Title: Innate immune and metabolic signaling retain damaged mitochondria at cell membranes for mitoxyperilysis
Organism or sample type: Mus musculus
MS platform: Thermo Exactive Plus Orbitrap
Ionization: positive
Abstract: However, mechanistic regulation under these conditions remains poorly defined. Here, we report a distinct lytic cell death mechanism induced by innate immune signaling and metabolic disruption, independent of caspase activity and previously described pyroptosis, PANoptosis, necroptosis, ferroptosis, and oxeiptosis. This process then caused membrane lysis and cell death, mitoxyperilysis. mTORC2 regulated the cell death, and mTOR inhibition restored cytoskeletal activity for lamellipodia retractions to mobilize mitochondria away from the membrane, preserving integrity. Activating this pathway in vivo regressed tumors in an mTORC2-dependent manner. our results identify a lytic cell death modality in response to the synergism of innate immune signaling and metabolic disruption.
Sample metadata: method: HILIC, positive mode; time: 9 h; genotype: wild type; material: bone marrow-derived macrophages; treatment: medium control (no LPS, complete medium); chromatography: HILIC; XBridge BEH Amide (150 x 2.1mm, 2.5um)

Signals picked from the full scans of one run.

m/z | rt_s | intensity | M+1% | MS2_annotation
147.1127 | 1344 | 3.3e7 | 0 |
130.0862 | 1344 | 2.3e7 | 7 | C6H12NO2+
84.0807 | 1344 | 3.5e6 | 5 |
169.0946 | 1344 | 2.9e6 | 6 |
175.1187 | 1346 | 1.5e8 | 7 | Arginine, C6H14N4O2 [M+H]+
130.0973 | 1346 | 7.9e6 | 5 |
127.0977 | 1346 | 4.2e6 | 5 | C5H11N4+
124.0869 | 1353 | 8.7e6 | - |
124.0868 | 1363 | 7.8e6 | - |
98.0712 | 1366 | 2.9e6 | - | C4H8N3+
325.1595 | 1368 | 1.5e7 | 13 |
85.0759 | 1368 | 2.9e6 | 5 | C4H9N2+
487.2125 | 1373 | 3.5e6 | 20 | C18H35N2O13+
124.0869 | 1392 | 5.2e6 | - |
89.0596 | 1446 | 2.7e7 | 4 |
155.9741 | 1453 | 1.9e7 | - |
173.9847 | 1453 | 7.1e6 | - |
155.9741 | 1463 | 3.7e7 | 5 |
173.9846 | 1463 | 1.4e7 | - |
197.0005 | 1463 | 3.2e6 | - |
343.1437 | 1551 | 8.5e6 | 28 |
60.0446 | 1578 | 2.0e7 | - |
184.0453 | 1667 | 4.3e6 | 6 |
161.0295 | 1667 | 2.8e6 | - |
142.0349 | 1670 | 1.6e7 | 13 |
124.0243 | 1670 | 1.1e7 | 5 |
160.0455 | 1670 | 5.4e6 | 13 |
140.0018 | 1842 | 2.8e6 | - |
98.9753 | 1844 | 4.0e6 | 3 |
158.0124 | 1859 | 4.5e6 | - |
314.3044 | 2350 | 4.0e6 | - |
60.0446 | 2496 | 3.3e7 | 0 |
297.2779 | 2501 | 3.4e6 | - |
85.0760 | 2516 | 3.3e6 | 4 | C4H9N2+
124.0869 | 2526 | 1.8e7 | - |
271.2625 | 2526 | 8.0e6 | - | C17H35O2+
98.0712 | 2526 | 2.7e6 | - | C4H8N3+
167.1540 | 2594 | 2.8e6 | 11 | C10H19N2+
139.1229 | 2596 | 3.8e6 | 8 |
124.0869 | 2662 | 2.7e6 | 7 |
